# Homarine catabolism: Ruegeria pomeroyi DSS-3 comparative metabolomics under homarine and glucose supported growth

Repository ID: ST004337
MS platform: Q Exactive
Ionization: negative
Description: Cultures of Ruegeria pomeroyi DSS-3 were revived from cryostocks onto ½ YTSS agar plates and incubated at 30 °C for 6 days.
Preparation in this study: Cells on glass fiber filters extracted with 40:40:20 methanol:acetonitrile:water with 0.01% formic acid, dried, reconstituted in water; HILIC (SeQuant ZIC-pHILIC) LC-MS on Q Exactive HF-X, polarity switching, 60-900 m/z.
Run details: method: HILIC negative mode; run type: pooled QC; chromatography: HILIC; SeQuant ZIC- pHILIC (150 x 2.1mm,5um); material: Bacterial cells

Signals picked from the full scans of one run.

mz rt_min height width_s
164.0820 6.05 3.7e4 10
61.0047 6.06 3.7e4 6
80.9639 6.09 3.7e5 8
140.0615 6.09 4.0e4 21
115.0025 6.09 3.6e4 22
101.0596 6.11 1.3e5 116
95.0681 6.11 6.2e4 19
171.0668 6.12 2.0e5 8
118.0399 6.12 1.6e5 9
147.0666 6.12 1.4e5 16
122.0349 6.12 1.2e5 5
165.0773 6.12 6.6e4 20
84.0191 6.12 5.9e4 6
187.0618 6.12 5.3e4 12
200.0936 6.12 5.3e4 32
85.0395 6.12 4.2e4 13
61.0264 6.12 4.0e4 11
140.0455 6.12 3.7e4 6
236.1245 6.14 3.9e4 8
172.0620 6.17 1.0e5 10
183.0669 6.17 5.9e4 10
89.0132 6.17 5.3e4 27
216.0885 6.17 3.8e4 8
201.0774 6.17 3.7e4 8
67.0289 6.20 7.8e4 22
202.0727 6.20 7.0e4 35
162.0777 6.20 6.9e4 23
133.0396 6.20 4.4e4 16
148.0618 6.20 4.0e4 33
96.9762 6.22 4.0e5 6
111.0188 6.22 2.4e5 28
306.0579 6.23 8.2e4 21
98.0347 6.25 4.3e4 25
94.0286 6.25 4.2e4 47
152.0344 6.25 4.1e4 12
243.0620 6.26 1.0e5 22
161.0453 6.26 9.8e4 9
116.9274 6.28 3.1e5 26
157.0113 6.30 4.2e4 8
107.0369 6.30 3.6e4 8
110.0235 6.31 4.9e4 8
160.0508 6.31 4.1e4 6
171.1017 6.31 3.7e4 18
78.9176 6.33 3.7e4 11
226.8603 6.36 4.4e4 23
206.1625 6.36 3.7e4 21
283.6297 6.36 3.5e4 22
61.0166 6.38 8.9e4 12
190.0728 6.38 7.3e4 27
137.0346 6.38 5.0e4 53
336.8985 6.39 4.5e4 12
269.2486 6.42 4.0e4 7
286.9120 6.42 3.7e4 17
96.9762 6.45 3.9e5 13
116.9274 6.45 3.2e5 28
128.0090 6.47 5.7e4 50
226.8555 6.49 4.0e4 6
72.9918 6.49 3.5e4 7
134.9720 6.50 6.0e4 8
107.0370 6.52 4.2e4 13
115.0025 6.52 3.8e4 19
61.0165 6.54 1.3e5 9
195.9053 6.55 4.4e4 32
339.1995 6.55 4.2e4 13
119.0604 6.57 5.1e4 7
187.0618 6.57 4.8e4 11
272.8833 6.57 4.4e4 30
61.0260 6.57 4.1e4 37
216.0886 6.57 4.1e4 10
236.1245 6.58 3.8e4 9
248.0800 6.60 3.5e4 5
98.0347 6.62 4.2e4 10
76.0109 6.65 3.9e4 9
159.0766 6.69 9.5e4 34
206.0464 6.70 4.9e4 57
311.9016 6.72 4.6e4 45
213.0736 6.73 1.3e5 6
87.0188 6.73 3.5e4 16
108.0555 6.77 4.0e5 4
82.0286 6.77 3.9e5 13
173.0824 6.77 3.7e5 5
65.9973 6.77 3.7e5 5
198.0780 6.77 3.6e5 5
97.0395 6.77 3.3e5 4
187.0619 6.77 3.3e5 6
90.0085 6.77 3.3e5 4
144.0557 6.77 3.2e5 4
225.0890 6.77 3.1e5 7
160.0508 6.77 3.0e5 9
134.0713 6.77 3.0e5 6
119.0240 6.77 2.8e5 8
125.0345 6.77 2.7e5 5
190.0728 6.77 2.7e5 7
111.0188 6.77 2.7e5 4
135.0554 6.77 2.7e5 5
98.0235 6.77 2.6e5 4
152.0456 6.77 2.6e5 7
137.0346 6.77 2.6e5 4
67.0289 6.77 2.6e5 7
84.0191 6.77 2.6e5 9
